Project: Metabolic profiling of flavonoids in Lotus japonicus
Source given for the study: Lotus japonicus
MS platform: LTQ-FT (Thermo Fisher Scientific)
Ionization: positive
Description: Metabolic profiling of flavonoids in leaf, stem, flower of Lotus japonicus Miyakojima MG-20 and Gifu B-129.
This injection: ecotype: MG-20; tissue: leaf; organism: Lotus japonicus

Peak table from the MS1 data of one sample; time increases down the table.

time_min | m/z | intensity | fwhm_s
40.08 | 388.1601 | 6.2e4 | 11
40.08 | 393.1155 | 3.3e4 | 11
40.20 | 998.3138 | 3.6e4 | 10
40.35 | 756.3643 | 2.9e4 | 8
40.40 | 1100.3337 | 6.9e4 | 10
40.40 | 628.2231 | 3.0e4 | 9
40.40 | 1122.3156 | 2.8e4 | 8
40.43 | 533.1286 | 4.9e4 | 10
40.43 | 271.1878 | 3.6e4 | 15
40.48 | 366.1757 | 3.0e4 | 11
40.69 | 1259.3639 | 2.8e4 | 10
40.79 | 376.0379 | 3.9e4 | 37
40.91 | 486.2542 | 8.0e4 | 11
40.91 | 491.2097 | 4.4e4 | 10
40.97 | 787.2072 | 5.2e4 | 8
41.04 | 235.1803 | 2.7e4 | 38
41.06 | 271.1878 | 3.1e4 | 61
41.13 | 667.2968 | 1.2e5 | 10
41.14 | 376.0379 | 3.5e4 | 11
41.23 | 378.0349 | 3.6e4 | 44
41.28 | 476.2488 | 3.3e4 | 11
41.35 | 536.2334 | 1.1e5 | 9
41.35 | 519.2070 | 8.9e4 | 9
41.35 | 541.1889 | 6.8e4 | 9
41.58 | 667.2969 | 6.4e4 | 9
41.67 | 271.1878 | 3.0e4 | 13
41.70 | 376.0379 | 3.3e4 | 6
41.74 | 271.1878 | 3.2e4 | 115
41.96 | 376.0379 | 3.3e4 | 15
42.05 | 1353.6303 | 2.9e4 | 8
42.10 | 612.2032 | 3.0e4 | 10
42.17 | 376.0379 | 3.6e4 | 25
42.24 | 235.1803 | 2.7e4 | 37
42.50 | 376.0379 | 3.4e4 | 11
42.60 | 883.3600 | 2.8e4 | 10
42.62 | 667.2969 | 8.2e4 | 9
42.71 | 1253.6139 | 4.2e4 | 9
42.72 | 378.0350 | 3.7e4 | 76
43.09 | 376.0379 | 3.5e4 | 12
43.15 | 457.2066 | 6.9e4 | 10
43.39 | 771.2126 | 2.7e4 | 9
43.46 | 378.0350 | 3.8e4 | 56
43.49 | 714.2235 | 3.4e5 | 10
43.49 | 697.1971 | 1.2e5 | 10
43.49 | 719.1790 | 1.2e5 | 10
43.49 | 751.1164 | 2.8e4 | 10
43.51 | 959.5200 | 3.6e4 | 12
43.51 | 1113.5441 | 2.8e4 | 12
43.53 | 1091.5619 | 1.7e5 | 11
43.56 | 376.0379 | 3.8e4 | 49
43.58 | 459.2223 | 6.3e4 | 10
43.66 | 883.3598 | 3.2e4 | 10
43.70 | 1423.6351 | 4.9e4 | 12
43.74 | 271.1878 | 3.0e4 | 23
43.90 | 378.0349 | 3.5e4 | 17
43.93 | 1077.5458 | 1.1e5 | 9
44.15 | 665.2813 | 4.0e4 | 10
44.27 | 1323.6196 | 3.3e4 | 8
44.29 | 271.1878 | 3.1e4 | 21
44.38 | 1077.5460 | 3.1e4 | 9
44.43 | 271.1878 | 3.3e4 | 6
44.44 | 795.3444 | 2.8e4 | 10
44.46 | 235.1803 | 3.1e4 | 23
44.48 | 1340.0062 | 3.1e4 | 5
44.49 | 271.1879 | 3.9e4 | 6
44.49 | 1186.1600 | 2.7e4 | 13
44.51 | 1141.6358 | 8.2e4 | 20
44.51 | 1233.2453 | 5.1e4 | 6
44.52 | 1185.5459 | 8.7e4 | 32
44.52 | 1185.9275 | 7.0e4 | 5
44.52 | 1100.9345 | 6.2e4 | 29
44.52 | 1185.4303 | 5.1e4 | 14
44.52 | 1401.1912 | 3.7e4 | 10
44.52 | 1467.6287 | 3.0e4 | 8
44.52 | 814.9878 | 3.0e4 | 100
44.52 | 1285.7957 | 2.8e4 | 7
44.52 | 1186.8923 | 2.8e4 | 6
44.54 | 1141.8586 | 9.4e4 | 24
44.54 | 1232.8503 | 7.9e4 | 5
44.54 | 235.1804 | 3.2e4 | 6
44.54 | 1142.0821 | 3.0e4 | 12
44.56 | 1141.8952 | 7.4e4 | 15
44.56 | 1062.9726 | 5.5e4 | 10
44.56 | 1101.2579 | 5.0e4 | 8
44.56 | 1100.7923 | 4.2e4 | 11
44.56 | 1062.9032 | 3.7e4 | 7
44.56 | 1400.8762 | 3.6e4 | 10
44.56 | 1063.3863 | 3.5e4 | 4
44.56 | 1027.6063 | 3.5e4 | 15
44.56 | 1187.4329 | 3.3e4 | 4
44.56 | 1467.7671 | 3.0e4 | 12
44.56 | 1141.4489 | 2.8e4 | 8
44.57 | 1185.7012 | 1.2e5 | 12
44.57 | 1233.0894 | 9.7e4 | 16
44.57 | 1141.5984 | 6.8e4 | 34
44.57 | 1401.1436 | 4.2e4 | 8
44.57 | 1284.8015 | 3.3e4 | 10
44.59 | 1284.3453 | 1.0e5 | 16
44.59 | 1284.2995 | 9.3e4 | 8
44.59 | 1233.2106 | 6.4e4 | 19
44.59 | 1185.3916 | 5.3e4 | 13
44.59 | 376.0381 | 4.9e4 | 103
44.59 | 1401.0113 | 4.9e4 | 10
44.59 | 1185.8925 | 4.3e4 | 12
44.59 | 1141.5262 | 3.7e4 | 11
44.61 | 1233.0111 | 1.3e5 | 17
44.61 | 1284.1787 | 1.0e5 | 16
44.61 | 1233.0470 | 9.5e4 | 32
44.61 | 1141.7471 | 8.3e4 | 34
44.61 | 1340.0947 | 7.0e4 | 33
44.61 | 1185.8144 | 6.3e4 | 13
44.61 | 1062.9372 | 5.9e4 | 14
44.61 | 378.0351 | 4.9e4 | 208
44.61 | 1400.9162 | 4.8e4 | 18
44.61 | 1339.9226 | 4.3e4 | 16
44.61 | 1401.2816 | 3.2e4 | 14
44.62 | 1101.0079 | 8.1e4 | 10
44.62 | 1101.1842 | 5.9e4 | 26
44.62 | 1187.3540 | 3.2e4 | 7
44.64 | 631.2962 | 2.9e5 | 11
44.64 | 1101.0421 | 1.0e5 | 12
44.64 | 1141.5615 | 6.0e4 | 16
44.64 | 1027.6740 | 5.4e4 | 4
44.64 | 1141.4869 | 4.3e4 | 20
44.64 | 1185.9692 | 4.0e4 | 5
44.64 | 631.2822 | 3.9e4 | 12
44.64 | 642.2876 | 3.5e4 | 11
44.64 | 1063.3164 | 3.4e4 | 13
44.64 | 1100.7207 | 3.2e4 | 13
44.64 | 1233.4089 | 3.2e4 | 12
44.64 | 1101.3287 | 3.2e4 | 19
44.64 | 994.5563 | 3.2e4 | 10
44.64 | 1027.8745 | 2.9e4 | 8
44.66 | 1284.2607 | 1.1e5 | 22
44.66 | 1141.6732 | 7.5e4 | 19
44.66 | 271.1879 | 4.3e4 | 11
44.66 | 1467.5390 | 3.6e4 | 7
44.66 | 1027.6400 | 2.9e4 | 16
44.67 | 1261.5854 | 4.0e5 | 12
44.67 | 1101.0768 | 7.1e4 | 30
44.67 | 1141.9682 | 6.4e4 | 23
44.67 | 1100.8992 | 5.8e4 | 31
44.67 | 1141.9330 | 5.6e4 | 28
44.67 | 1283.5676 | 4.5e4 | 13
44.67 | 630.7942 | 3.7e4 | 12
44.67 | 1027.8059 | 3.6e4 | 11
44.67 | 1115.5275 | 3.4e4 | 11
44.69 | 572.2551 | 9.1e4 | 12
44.69 | 1234.7261 | 4.9e4 | 8
44.69 | 1400.8274 | 4.3e4 | 5
44.69 | 1232.6877 | 4.2e4 | 7
44.69 | 1286.2962 | 4.0e4 | 14
44.69 | 1027.5059 | 2.9e4 | 18
44.69 | 1063.3505 | 2.8e4 | 7
44.70 | 953.4742 | 1.6e5 | 11
44.70 | 1185.6227 | 1.1e5 | 21
44.70 | 1233.2483 | 6.3e4 | 13
44.70 | 1233.3252 | 5.1e4 | 8
44.70 | 1401.2266 | 3.5e4 | 6
44.70 | 1062.8682 | 3.4e4 | 15
44.70 | 309.9977 | 2.8e4 | 36
44.72 | 1063.0753 | 5.9e4 | 11
44.72 | 1100.8279 | 5.8e4 | 25
44.72 | 1101.2221 | 4.8e4 | 8
44.72 | 777.4422 | 4.7e4 | 11
44.72 | 1027.7049 | 4.5e4 | 7
44.72 | 816.9850 | 3.3e4 | 64
44.72 | 1027.7730 | 3.3e4 | 17
44.72 | 1099.5327 | 3.1e4 | 12
44.72 | 577.2106 | 3.1e4 | 13
44.72 | 1284.0482 | 2.7e4 | 17
44.73 | 1101.1137 | 7.8e4 | 25
44.73 | 1232.7686 | 6.1e4 | 12
44.73 | 1284.6354 | 4.6e4 | 20
44.73 | 1027.7406 | 4.4e4 | 12
44.73 | 1339.8346 | 3.1e4 | 15
44.73 | 650.2699 | 2.9e4 | 13
44.75 | 1141.8198 | 9.6e4 | 7
44.75 | 1141.7099 | 8.9e4 | 26
44.75 | 1100.9699 | 8.5e4 | 26
44.75 | 1185.6611 | 8.3e4 | 20
44.75 | 1100.8629 | 7.6e4 | 20
44.75 | 1063.1780 | 5.4e4 | 6
44.75 | 1233.3669 | 3.6e4 | 12
44.75 | 1101.2934 | 3.4e4 | 29
44.75 | 1062.9034 | 3.4e4 | 11
44.75 | 1186.0449 | 3.4e4 | 13
44.75 | 1027.5731 | 3.1e4 | 23
44.77 | 1232.9283 | 1.0e5 | 14
44.77 | 1185.4697 | 8.7e4 | 27
44.77 | 1400.9674 | 5.2e4 | 10
44.77 | 1063.1445 | 4.3e4 | 8
44.77 | 1141.5227 | 3.5e4 | 10
44.77 | 624.2885 | 3.1e4 | 8
44.78 | 1185.5846 | 8.9e4 | 25
44.78 | 1233.1269 | 8.1e4 | 23
44.78 | 1284.3021 | 7.6e4 | 10
44.78 | 1101.2552 | 5.3e4 | 8
44.78 | 1142.0427 | 4.3e4 | 10
44.78 | 1142.0065 | 3.8e4 | 15
44.80 | 1063.0056 | 7.8e4 | 4
44.81 | 1232.8078 | 5.6e4 | 14
44.81 | 1063.0408 | 5.4e4 | 30
44.81 | 1027.6738 | 3.8e4 | 17
44.81 | 1063.2820 | 3.2e4 | 12
44.81 | 883.3611 | 2.8e4 | 11
44.83 | 1185.6990 | 9.0e4 | 13
44.83 | 1142.0807 | 4.1e4 | 6
44.85 | 1185.5059 | 9.7e4 | 35
44.85 | 1141.7826 | 9.5e4 | 13
44.85 | 1233.2881 | 4.2e4 | 15
44.85 | 1141.8943 | 4.1e4 | 24
44.85 | 1185.9693 | 4.0e4 | 6
44.86 | 271.1879 | 3.6e4 | 26
44.88 | 235.1804 | 3.2e4 | 37
44.91 | 1284.3824 | 9.1e4 | 20
44.91 | 1284.0934 | 5.6e4 | 6
44.93 | 795.3449 | 1.6e5 | 12
44.93 | 1284.2584 | 7.0e4 | 5
44.93 | 1063.1101 | 5.2e4 | 12
44.93 | 994.6209 | 2.8e4 | 4
44.94 | 1284.1771 | 5.3e4 | 5
44.94 | 1340.3099 | 4.0e4 | 11
44.94 | 1400.8698 | 3.0e4 | 15
44.96 | 810.4141 | 1.3e5 | 788
44.96 | 1233.1655 | 6.0e4 | 20
44.96 | 1284.5100 | 4.6e4 | 16
44.98 | 1467.5734 | 3.0e4 | 7
44.98 | 1027.7725 | 3.0e4 | 6
44.99 | 1284.5917 | 3.7e4 | 9
45.01 | 1233.0874 | 6.3e4 | 24
45.01 | 1284.3030 | 5.1e4 | 18
45.01 | 1233.2060 | 4.7e4 | 18
45.01 | 1233.2495 | 3.8e4 | 6
45.01 | 1401.0098 | 3.1e4 | 8
45.06 | 1284.2588 | 5.0e4 | 7
45.06 | 1185.3889 | 2.7e4 | 10
45.13 | 1063.0056 | 3.2e4 | 4
45.13 | 1284.1780 | 3.1e4 | 5
45.14 | 1185.5830 | 4.3e4 | 12
45.19 | 1340.0523 | 3.2e4 | 18
45.24 | 1185.7343 | 3.2e4 | 5
45.26 | 1233.1277 | 3.5e4 | 11
45.29 | 1340.1386 | 3.1e4 | 4
45.33 | 945.5050 | 3.2e4 | 17
45.34 | 271.1878 | 3.2e4 | 7
45.43 | 271.1878 | 3.3e4 | 9
45.46 | 1284.4614 | 2.8e4 | 6
45.51 | 651.3024 | 7.0e4 | 9
45.55 | 271.1878 | 3.3e4 | 5
45.66 | 271.1878 | 3.4e4 | 6
45.75 | 496.2388 | 3.2e4 | 9
45.77 | 1251.5993 | 1.1e5 | 9
45.90 | 271.1878 | 3.4e4 | 15
46.11 | 271.1878 | 3.3e4 | 18
46.16 | 976.3987 | 3.6e4 | 8
46.34 | 271.1878 | 3.4e4 | 13
46.43 | 376.0379 | 3.9e4 | 26
46.46 | 553.1913 | 3.1e4 | 10
46.48 | 235.1803 | 2.9e4 | 18
46.66 | 651.3019 | 7.0e5 | 9
46.66 | 673.2839 | 1.1e5 | 10
46.66 | 325.6514 | 5.5e4 | 9
46.74 | 376.0379 | 3.8e4 | 23
46.80 | 533.0923 | 2.8e4 | 10
46.88 | 271.1878 | 3.3e4 | 11
47.00 | 1001.0714 | 3.5e4 | 7
47.07 | 271.1878 | 3.4e4 | 86
47.57 | 376.0380 | 3.8e4 | 44
47.66 | 376.0379 | 3.5e4 | 10
47.83 | 978.4142 | 6.7e4 | 10
47.83 | 973.4588 | 4.3e4 | 10
47.85 | 378.0350 | 3.8e4 | 94
47.96 | 651.3021 | 3.0e4 | 10
48.27 | 517.1338 | 4.7e4 | 10
48.34 | 1125.6829 | 4.8e4 | 634
48.36 | 769.3846 | 3.0e4 | 9
48.52 | 271.1878 | 3.3e4 | 10
48.62 | 235.1803 | 2.7e4 | 18
48.69 | 271.1877 | 2.9e4 | 5
48.74 | 271.1877 | 3.0e4 | 5
48.88 | 433.1128 | 4.5e4 | 14
49.02 | 376.0380 | 4.0e4 | 88
49.07 | 712.3147 | 2.1e5 | 10
49.07 | 707.3592 | 1.4e5 | 10
49.07 | 728.2795 | 5.1e4 | 9
49.07 | 426.2486 | 3.4e4 | 10
49.07 | 752.2460 | 2.8e4 | 10
49.07 | 744.2521 | 2.7e4 | 9
49.08 | 690.3328 | 2.9e4 | 9
49.17 | 538.1917 | 8.5e4 | 11
49.17 | 521.1652 | 3.7e4 | 11
49.17 | 543.1471 | 3.2e4 | 11
49.25 | 271.1878 | 3.2e4 | 32
49.40 | 521.1652 | 3.2e4 | 10
49.40 | 973.4995 | 3.2e4 | 9
49.44 | 633.2916 | 2.0e5 | 13
49.44 | 655.2735 | 3.1e4 | 12
49.56 | 271.1878 | 3.2e4 | 7
49.62 | 1124.6796 | 1.3e5 | 635
49.66 | 271.1878 | 3.3e4 | 8
49.66 | 235.1803 | 3.0e4 | 10
49.71 | 376.0380 | 4.4e4 | 45
49.78 | 733.1945 | 9.6e4 | 11
49.79 | 728.2391 | 2.9e5 | 10
49.79 | 378.0350 | 4.0e4 | 48
49.81 | 711.2127 | 9.2e4 | 11
49.93 | 1123.6762 | 2.0e5 | 635
49.98 | 810.9158 | 1.1e5 | 787
50.27 | 1101.6947 | 8.4e4 | 26
50.40 | 607.2652 | 6.1e4 | 29
50.47 | 609.2809 | 4.2e4 | 23
51.24 | 609.2674 | 3.8e4 | 12
51.24 | 304.6406 | 2.9e4 | 8
51.46 | 405.2080 | 3.4e4 | 10
51.50 | 304.6410 | 3.3e4 | 18
51.57 | 820.9898 | 3.7e4 | 8
51.63 | 405.2081 | 3.5e4 | 11
51.77 | 820.9898 | 3.7e4 | 6
51.89 | 820.9900 | 3.8e4 | 8
52.03 | 405.2086 | 3.6e4 | 29
52.03 | 405.4593 | 3.0e4 | 17
52.06 | 304.6423 | 3.0e4 | 7
52.79 | 304.6411 | 3.3e4 | 15
52.79 | 405.4598 | 3.1e4 | 13
52.79 | 457.9687 | 2.7e4 | 15
53.04 | 810.3920 | 3.2e4 | 44
53.15 | 405.2098 | 3.7e4 | 18
53.22 | 304.6413 | 3.4e4 | 23
53.54 | 820.9894 | 4.1e4 | 10
53.59 | 304.6417 | 3.2e4 | 16
53.65 | 405.2097 | 3.6e4 | 10
53.92 | 304.6411 | 3.4e4 | 16
53.99 | 820.9898 | 4.1e4 | 14
54.11 | 405.2078 | 3.4e4 | 15
54.13 | 810.3919 | 3.2e4 | 24
54.16 | 304.6410 | 3.7e4 | 19
54.29 | 405.2078 | 3.3e4 | 9
54.40 | 820.9905 | 4.1e4 | 7
54.61 | 405.4595 | 3.2e4 | 13
55.01 | 304.6409 | 3.7e4 | 34
55.01 | 810.3921 | 3.3e4 | 85
55.03 | 405.2082 | 3.9e4 | 19
55.43 | 820.9910 | 4.4e4 | 8
55.63 | 304.6416 | 3.5e4 | 9
55.86 | 820.9907 | 4.1e4 | 5
55.96 | 405.2085 | 3.9e4 | 7
55.99 | 820.9912 | 4.1e4 | 9
55.99 | 304.6415 | 3.5e4 | 22
56.04 | 405.2080 | 3.6e4 | 20
56.44 | 304.6414 | 3.4e4 | 19
56.44 | 405.2078 | 2.8e4 | 18
56.54 | 820.9906 | 4.0e4 | 6
56.69 | 1101.7104 | 5.3e4 | 16
56.69 | 820.9884 | 4.1e4 | 11
56.74 | 405.2115 | 3.8e4 | 16
